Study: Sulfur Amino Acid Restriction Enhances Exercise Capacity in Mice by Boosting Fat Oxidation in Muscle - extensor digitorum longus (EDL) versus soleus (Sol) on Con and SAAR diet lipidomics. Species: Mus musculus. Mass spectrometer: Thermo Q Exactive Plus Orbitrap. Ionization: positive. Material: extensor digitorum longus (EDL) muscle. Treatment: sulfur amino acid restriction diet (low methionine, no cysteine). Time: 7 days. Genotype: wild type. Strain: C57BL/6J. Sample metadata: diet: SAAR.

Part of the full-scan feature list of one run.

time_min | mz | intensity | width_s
17.58 | 590.493 | 1.1e6 | 25
17.58 | 738.504 | 5.0e5 | 8
17.58 | 647.559 | 4.3e5 | 8
17.58 | 341.305 | 4.0e5 | 13
17.58 | 343.055 | 3.4e5 | 7
17.58 | 858.718 | 3.0e5 | 18
17.58 | 827.713 | 2.6e5 | 17
17.58 | 737.484 | 2.4e5 | 7
17.58 | 701.413 | 2.3e5 | 6
17.60 | 607.566 | 1.9e6 | 10
17.60 | 726.661 | 8.8e5 | 10
17.60 | 563.576 | 5.2e5 | 27
17.60 | 740.677 | 3.1e5 | 7
17.60 | 886.726 | 2.7e5 | 8
17.63 | 909.715 | 1.3e6 | 15
17.63 | 824.655 | 6.2e5 | 11
17.63 | 712.645 | 4.5e5 | 10
17.63 | 648.608 | 3.3e5 | 10
17.65 | 862.750 | 1.5e6 | 24
17.65 | 588.478 | 1.5e6 | 18
17.65 | 986.838 | 1.4e6 | 15
17.65 | 580.603 | 5.5e5 | 18
17.65 | 974.838 | 5.3e5 | 14
17.65 | 670.556 | 2.4e5 | 17
17.67 | 720.613 | 9.0e5 | 10
17.67 | 650.681 | 4.8e5 | 34
17.67 | 952.760 | 4.2e5 | 32
17.67 | 791.499 | 4.2e5 | 11
17.67 | 869.723 | 3.6e5 | 14
17.67 | 494.529 | 2.4e5 | 6
17.67 | 571.450 | 2.3e5 | 11
17.70 | 710.629 | 5.5e5 | 7
17.70 | 257.226 | 2.3e5 | 36
17.70 | 835.721 | 2.1e5 | 22
17.72 | 738.661 | 1.6e6 | 11
17.72 | 838.749 | 1.2e6 | 20
17.72 | 766.693 | 9.6e5 | 8
17.72 | 854.746 | 6.0e5 | 13
17.72 | 892.761 | 5.2e5 | 14
17.72 | 591.396 | 4.7e5 | 7
17.72 | 570.444 | 3.7e5 | 8
17.72 | 652.660 | 2.7e5 | 10
17.72 | 409.331 | 2.6e5 | 11
17.74 | 764.676 | 1.9e6 | 14
17.74 | 577.592 | 4.5e5 | 25
17.74 | 687.553 | 3.5e5 | 8
17.74 | 756.614 | 2.7e5 | 10
17.77 | 958.807 | 1.1e6 | 11
17.77 | 884.734 | 5.0e5 | 18
17.77 | 792.605 | 3.1e5 | 24
17.77 | 820.848 | 2.5e5 | 10
17.79 | 935.731 | 1.7e6 | 13
17.79 | 529.462 | 1.1e6 | 11
17.79 | 594.618 | 4.6e5 | 25
17.79 | 834.717 | 3.5e5 | 28
17.79 | 800.654 | 3.5e5 | 7
17.79 | 896.741 | 2.1e5 | 11
17.79 | 947.846 | 2.0e5 | 67
17.81 | 863.538 | 1.4e6 | 11
17.81 | 727.566 | 1.3e6 | 10
17.81 | 792.708 | 6.2e5 | 11
17.81 | 786.414 | 6.1e5 | 13
17.81 | 736.645 | 5.1e5 | 8
17.81 | 826.671 | 4.3e5 | 8
17.81 | 784.457 | 3.6e5 | 13
17.81 | 749.548 | 3.0e5 | 8
17.81 | 772.624 | 3.0e5 | 6
17.81 | 575.503 | 2.3e5 | 24
17.83 | 778.692 | 1.8e6 | 11
17.83 | 790.690 | 1.2e6 | 13
17.83 | 918.776 | 6.2e5 | 14
17.83 | 300.232 | 4.6e5 | 18
17.83 | 664.660 | 3.7e5 | 10
17.83 | 713.569 | 3.1e5 | 11
17.83 | 930.957 | 2.1e5 | 10
17.83 | 423.456 | 2.1e5 | 8
17.83 | 860.879 | 2.1e5 | 11
17.86 | 786.652 | 6.5e5 | 8
17.86 | 814.670 | 5.1e5 | 13
17.86 | 699.548 | 4.6e5 | 10
17.86 | 800.670 | 3.9e5 | 8
17.86 | 670.598 | 3.9e5 | 10
17.86 | 314.247 | 3.5e5 | 15
17.88 | 885.715 | 4.4e5 | 11
17.88 | 900.742 | 4.3e5 | 11
17.88 | 758.630 | 2.1e5 | 18
17.90 | 910.750 | 6.9e5 | 14
17.93 | 962.838 | 8.0e5 | 18
17.93 | 804.706 | 4.9e5 | 10
17.93 | 956.791 | 4.7e5 | 25
17.93 | 816.705 | 3.9e5 | 10
17.95 | 602.493 | 1.7e6 | 18
17.95 | 271.242 | 1.2e6 | 38
17.95 | 696.614 | 9.4e5 | 10
17.95 | 732.617 | 6.3e5 | 13
17.95 | 589.481 | 5.8e5 | 31
17.95 | 684.572 | 2.3e5 | 7
17.95 | 628.588 | 2.2e5 | 6
17.97 | 988.854 | 1.4e6 | 14
17.97 | 911.731 | 1.3e6 | 13
17.97 | 860.733 | 8.3e5 | 20
17.97 | 976.854 | 4.1e5 | 11
17.97 | 871.739 | 3.9e5 | 11
17.97 | 522.561 | 3.1e5 | 8
17.97 | 936.818 | 2.7e5 | 24
17.97 | 654.582 | 2.3e5 | 7
17.97 | 584.504 | 2.0e5 | 7
18.00 | 954.776 | 4.3e5 | 38
18.00 | 962.679 | 2.7e5 | 8
18.00 | 512.504 | 2.5e5 | 10
18.00 | 437.471 | 2.4e5 | 18
18.00 | 746.629 | 2.2e5 | 13
18.02 | 626.572 | 5.9e5 | 10
18.02 | 790.837 | 4.2e5 | 11
18.04 | 855.744 | 5.0e5 | 15
18.04 | 837.737 | 3.8e5 | 20
18.04 | 976.695 | 2.2e5 | 7
18.04 | 918.921 | 2.1e5 | 59
18.07 | 760.645 | 1.3e6 | 11
18.07 | 937.747 | 1.3e6 | 14
18.07 | 722.629 | 8.7e5 | 11
18.07 | 527.482 | 5.1e5 | 11
18.07 | 570.546 | 3.9e5 | 7
18.07 | 942.812 | 2.7e5 | 57
18.07 | 553.519 | 2.7e5 | 7
18.09 | 960.823 | 9.6e5 | 13
18.09 | 583.426 | 6.9e5 | 10
18.09 | 840.765 | 4.5e5 | 18
18.09 | 842.666 | 4.0e5 | 8
18.09 | 754.692 | 3.8e5 | 13
18.09 | 705.602 | 3.0e5 | 7
18.09 | 898.757 | 2.4e5 | 11
18.09 | 795.474 | 2.2e5 | 10
18.09 | 273.257 | 2.1e5 | 31
18.11 | 886.750 | 1.5e6 | 18
18.11 | 613.447 | 3.0e5 | 22
18.11 | 740.677 | 3.0e5 | 8
18.11 | 956.827 | 2.7e5 | 15
18.11 | 980.791 | 2.2e5 | 21
18.14 | 882.777 | 1.1e6 | 11
18.14 | 584.561 | 4.2e5 | 10
18.14 | 874.727 | 4.1e5 | 10
18.14 | 920.792 | 3.3e5 | 14
18.14 | 972.859 | 3.1e5 | 27
18.14 | 968.828 | 3.0e5 | 14
18.14 | 948.858 | 2.8e5 | 20
18.16 | 866.781 | 1.9e6 | 11
18.16 | 702.649 | 4.7e5 | 13
18.16 | 738.661 | 3.1e5 | 7
18.16 | 790.703 | 3.0e5 | 35
18.18 | 766.692 | 9.5e5 | 11
18.18 | 958.807 | 7.7e5 | 13
18.18 | 608.634 | 6.0e5 | 22
18.18 | 895.738 | 4.1e5 | 15
18.18 | 577.519 | 2.4e5 | 17
18.18 | 325.310 | 2.3e5 | 208
18.21 | 909.794 | 1.3e6 | 15
18.21 | 780.707 | 1.3e6 | 8
18.21 | 792.707 | 1.1e6 | 14
18.21 | 794.724 | 6.6e5 | 8
18.21 | 678.712 | 6.2e5 | 31
18.21 | 591.608 | 4.8e5 | 17
18.21 | 512.301 | 4.5e5 | 226
18.21 | 798.691 | 4.0e5 | 173
18.21 | 816.719 | 3.7e5 | 21
18.21 | 748.644 | 3.4e5 | 15
18.21 | 784.778 | 2.9e5 | 138
18.21 | 982.843 | 2.7e5 | 13
18.21 | 819.530 | 2.6e5 | 10
18.21 | 816.755 | 2.4e5 | 136
18.21 | 720.759 | 2.1e5 | 42
18.21 | 715.584 | 2.1e5 | 7
18.21 | 283.175 | 2.0e5 | 73
18.23 | 912.765 | 1.8e6 | 14
18.23 | 892.796 | 1.8e6 | 20
18.23 | 724.605 | 5.9e5 | 15
18.23 | 767.780 | 4.2e5 | 34
18.23 | 791.733 | 4.2e5 | 136
18.23 | 718.645 | 3.3e5 | 172
18.23 | 691.014 | 3.2e5 | 100
18.23 | 945.831 | 2.7e5 | 41
18.23 | 283.263 | 2.5e5 | 214
18.23 | 921.752 | 2.3e5 | 10
18.23 | 680.691 | 2.2e5 | 7
18.25 | 800.668 | 1.3e6 | 10
18.25 | 669.439 | 1.0e6 | 11
18.25 | 772.636 | 9.8e5 | 10
18.25 | 647.988 | 9.8e5 | 10
18.25 | 646.938 | 7.5e5 | 10
18.25 | 399.177 | 7.2e5 | 113
18.25 | 528.477 | 7.1e5 | 10
18.25 | 522.561 | 5.6e5 | 8
18.25 | 605.624 | 5.1e5 | 18
18.25 | 708.512 | 3.9e5 | 17
18.25 | 913.746 | 3.8e5 | 10
18.25 | 441.224 | 3.6e5 | 190
18.25 | 798.651 | 2.9e5 | 7
18.25 | 598.555 | 2.7e5 | 10
18.25 | 685.415 | 2.6e5 | 10
18.25 | 623.654 | 2.6e5 | 28
18.25 | 610.554 | 2.4e5 | 7
18.25 | 707.604 | 2.2e5 | 15
18.28 | 681.419 | 1.4e6 | 11
18.28 | 806.723 | 6.9e5 | 13
18.28 | 511.451 | 5.5e5 | 8
18.28 | 763.561 | 4.2e5 | 15
18.28 | 381.167 | 3.6e5 | 113
18.28 | 818.719 | 3.3e5 | 6
18.28 | 741.599 | 3.3e5 | 10
18.28 | 764.676 | 3.0e5 | 6
18.28 | 625.588 | 2.8e5 | 168
18.28 | 632.434 | 2.5e5 | 6
18.28 | 584.540 | 2.4e5 | 8
18.30 | 539.482 | 8.6e5 | 8
18.30 | 692.728 | 5.7e5 | 46
18.30 | 788.750 | 4.5e5 | 164
18.30 | 939.758 | 3.2e5 | 29
18.32 | 627.463 | 1.1e6 | 18
18.32 | 622.650 | 5.4e5 | 22
18.32 | 944.828 | 4.0e5 | 28
18.32 | 774.661 | 2.6e5 | 20
18.35 | 525.467 | 1.4e6 | 8
18.35 | 464.373 | 1.4e6 | 190
18.35 | 891.569 | 1.0e6 | 13
18.35 | 395.225 | 5.7e5 | 144
18.35 | 777.719 | 4.3e5 | 183
18.35 | 542.493 | 4.2e5 | 8
18.35 | 781.759 | 4.1e5 | 82
18.35 | 440.267 | 3.0e5 | 106
18.35 | 865.553 | 3.0e5 | 11
18.35 | 757.701 | 2.2e5 | 116
18.37 | 935.810 | 1.4e6 | 20
18.37 | 918.812 | 9.7e5 | 29
18.37 | 814.445 | 5.4e5 | 11
18.37 | 724.645 | 4.1e5 | 14
18.37 | 437.272 | 3.8e5 | 173
18.37 | 693.731 | 3.1e5 | 29
18.37 | 812.489 | 2.6e5 | 10
18.39 | 828.699 | 5.0e5 | 8
18.39 | 556.530 | 4.7e5 | 8
18.39 | 727.578 | 3.9e5 | 8
18.39 | 832.738 | 3.6e5 | 15
18.42 | 958.843 | 2.4e5 | 21
18.44 | 844.738 | 5.3e5 | 15
18.44 | 300.232 | 4.4e5 | 8
18.44 | 970.843 | 3.9e5 | 20
18.44 | 600.556 | 2.4e5 | 13
18.44 | 255.210 | 2.1e5 | 10
18.46 | 988.788 | 7.0e5 | 7
18.46 | 960.823 | 6.6e5 | 13
18.46 | 812.676 | 6.6e5 | 11
18.46 | 901.683 | 5.7e5 | 8
18.46 | 377.215 | 4.7e5 | 162
18.46 | 892.723 | 4.0e5 | 15
18.46 | 451.487 | 3.4e5 | 13
18.46 | 314.247 | 3.4e5 | 10
18.46 | 974.773 | 3.2e5 | 8
18.46 | 402.208 | 2.4e5 | 34
18.46 | 489.225 | 2.0e5 | 192
18.49 | 436.269 | 1.4e6 | 186
18.49 | 946.843 | 3.2e5 | 68
18.49 | 832.883 | 3.1e5 | 11
18.49 | 485.272 | 3.0e5 | 163
18.49 | 468.514 | 2.5e5 | 8
18.49 | 377.195 | 2.4e5 | 120
18.51 | 828.649 | 1.5e6 | 8
18.51 | 750.660 | 8.1e5 | 14
18.51 | 870.754 | 7.8e5 | 11
18.51 | 539.482 | 7.2e5 | 10
18.51 | 858.754 | 3.1e5 | 14
18.51 | 793.632 | 2.4e5 | 7
18.53 | 914.781 | 1.9e6 | 20
18.53 | 902.758 | 1.0e6 | 11
18.53 | 654.603 | 3.3e5 | 10
18.53 | 921.831 | 2.6e5 | 38
18.56 | 540.535 | 8.4e5 | 10
18.56 | 607.493 | 7.4e5 | 10
18.56 | 748.827 | 4.8e5 | 28
18.56 | 794.724 | 4.2e5 | 13
18.56 | 465.503 | 4.2e5 | 20
18.56 | 522.524 | 2.3e5 | 10
18.58 | 572.540 | 1.9e6 | 13
18.58 | 776.677 | 8.0e5 | 15
18.58 | 894.812 | 5.7e5 | 14
18.58 | 619.639 | 3.2e5 | 31
18.58 | 690.979 | 2.6e5 | 183
18.60 | 598.577 | 5.8e5 | 8
18.60 | 808.739 | 4.2e5 | 15
18.60 | 828.686 | 3.9e5 | 8
18.60 | 833.585 | 3.8e5 | 10
18.60 | 523.378 | 3.6e5 | 7
18.60 | 555.513 | 3.4e5 | 11
18.60 | 811.920 | 3.2e5 | 7
18.60 | 951.884 | 2.7e5 | 10
18.60 | 482.529 | 2.4e5 | 15
18.63 | 877.681 | 1.7e6 | 10
18.63 | 854.701 | 9.6e5 | 10
18.63 | 853.681 | 7.8e5 | 10
18.63 | 891.697 | 7.4e5 | 10
18.63 | 918.739 | 6.4e5 | 14
18.63 | 713.550 | 6.3e5 | 10
18.63 | 826.669 | 6.1e5 | 10
18.63 | 645.488 | 6.0e5 | 10
18.63 | 884.713 | 5.5e5 | 8
18.63 | 636.665 | 5.4e5 | 25
18.63 | 968.911 | 4.5e5 | 11
18.63 | 467.315 | 4.4e5 | 10
18.63 | 926.722 | 3.8e5 | 8
18.63 | 671.503 | 3.6e5 | 8
18.63 | 441.299 | 3.4e5 | 8
18.63 | 399.252 | 3.1e5 | 8
18.63 | 455.315 | 2.9e5 | 7
18.63 | 581.550 | 2.9e5 | 7
18.63 | 591.441 | 2.9e5 | 8
18.63 | 884.769 | 2.7e5 | 13
18.63 | 331.190 | 2.7e5 | 7
18.63 | 659.503 | 2.6e5 | 8
18.63 | 922.730 | 2.3e5 | 7
18.63 | 763.603 | 2.1e5 | 7
18.65 | 641.479 | 1.7e6 | 20
18.65 | 603.440 | 5.2e5 | 8
18.65 | 535.378 | 4.5e5 | 8
18.65 | 577.425 | 4.0e5 | 10
18.65 | 920.827 | 3.9e5 | 43
18.65 | 509.362 | 3.3e5 | 8
18.65 | 813.400 | 3.0e5 | 8
18.65 | 936.743 | 2.4e5 | 6
18.65 | 468.389 | 2.0e5 | 92
18.67 | 802.693 | 8.8e5 | 15
18.67 | 793.711 | 3.6e5 | 6
18.67 | 749.831 | 2.8e5 | 24
18.67 | 612.592 | 2.3e5 | 13
18.70 | 834.754 | 1.2e6 | 11
18.70 | 838.691 | 9.3e5 | 18
18.70 | 611.457 | 5.9e5 | 10
18.70 | 706.743 | 4.8e5 | 50
18.70 | 637.668 | 2.7e5 | 24
18.70 | 874.967 | 2.4e5 | 40
18.72 | 820.738 | 1.5e6 | 15
18.74 | 800.669 | 9.2e5 | 8
18.74 | 769.632 | 3.9e5 | 10
18.74 | 896.770 | 3.7e5 | 18
18.77 | 828.705 | 1.4e6 | 15
18.77 | 550.592 | 6.3e5 | 8
18.77 | 726.660 | 2.4e5 | 14
18.79 | 860.770 | 1.6e6 | 13
18.79 | 944.755 | 8.7e5 | 13
18.79 | 919.600 | 6.1e5 | 13
18.79 | 251.164 | 4.2e5 | 189
18.79 | 613.272 | 2.8e5 | 203
18.81 | 795.647 | 1.1e6 | 10
18.81 | 752.676 | 9.1e5 | 13
18.81 | 865.553 | 5.2e5 | 15
18.81 | 633.654 | 4.4e5 | 18
18.81 | 842.477 | 3.5e5 | 10
18.81 | 852.708 | 2.2e5 | 13
18.84 | 418.258 | 1.8e6 | 185
18.84 | 478.316 | 1.3e6 | 194
18.84 | 650.681 | 5.8e5 | 22
18.84 | 720.759 | 4.9e5 | 42
18.84 | 265.252 | 3.0e5 | 208
18.84 | 402.208 | 2.7e5 | 24
18.84 | 845.662 | 2.5e5 | 13
18.84 | 436.233 | 2.3e5 | 126
18.84 | 843.722 | 2.2e5 | 18
18.84 | 336.326 | 2.1e5 | 194
18.86 | 916.796 | 1.4e6 | 15
18.86 | 567.514 | 1.1e6 | 8
18.86 | 556.509 | 7.8e5 | 8
18.86 | 570.546 | 6.4e5 | 7
18.86 | 592.509 | 5.0e5 | 22
18.86 | 922.786 | 4.1e5 | 21
18.86 | 539.482 | 4.1e5 | 8
18.86 | 584.541 | 3.5e5 | 8
18.86 | 804.778 | 2.6e5 | 6
18.86 | 626.588 | 2.5e5 | 20
18.86 | 612.572 | 2.5e5 | 7
18.88 | 641.303 | 8.0e5 | 215
18.88 | 929.715 | 7.1e5 | 8
18.88 | 526.316 | 3.8e5 | 189
18.88 | 946.742 | 2.5e5 | 6
18.91 | 890.723 | 1.6e6 | 15
18.91 | 584.561 | 9.1e5 | 8
18.91 | 570.524 | 5.9e5 | 8
18.91 | 762.843 | 5.8e5 | 21
18.91 | 871.678 | 4.1e5 | 15
18.91 | 858.754 | 3.6e5 | 10
18.93 | 553.498 | 1.6e6 | 8
18.93 | 854.723 | 1.1e6 | 21
18.93 | 484.269 | 1.0e6 | 154
18.93 | 466.258 | 9.1e5 | 163
18.93 | 797.688 | 8.3e5 | 150
18.93 | 418.222 | 4.8e5 | 32
18.93 | 930.791 | 3.9e5 | 8
18.93 | 914.723 | 2.1e5 | 11
18.95 | 359.204 | 8.0e5 | 173
18.95 | 784.676 | 6.5e5 | 89
18.95 | 948.801 | 5.5e5 | 17
18.95 | 810.755 | 3.6e5 | 10
18.95 | 796.739 | 2.9e5 | 6
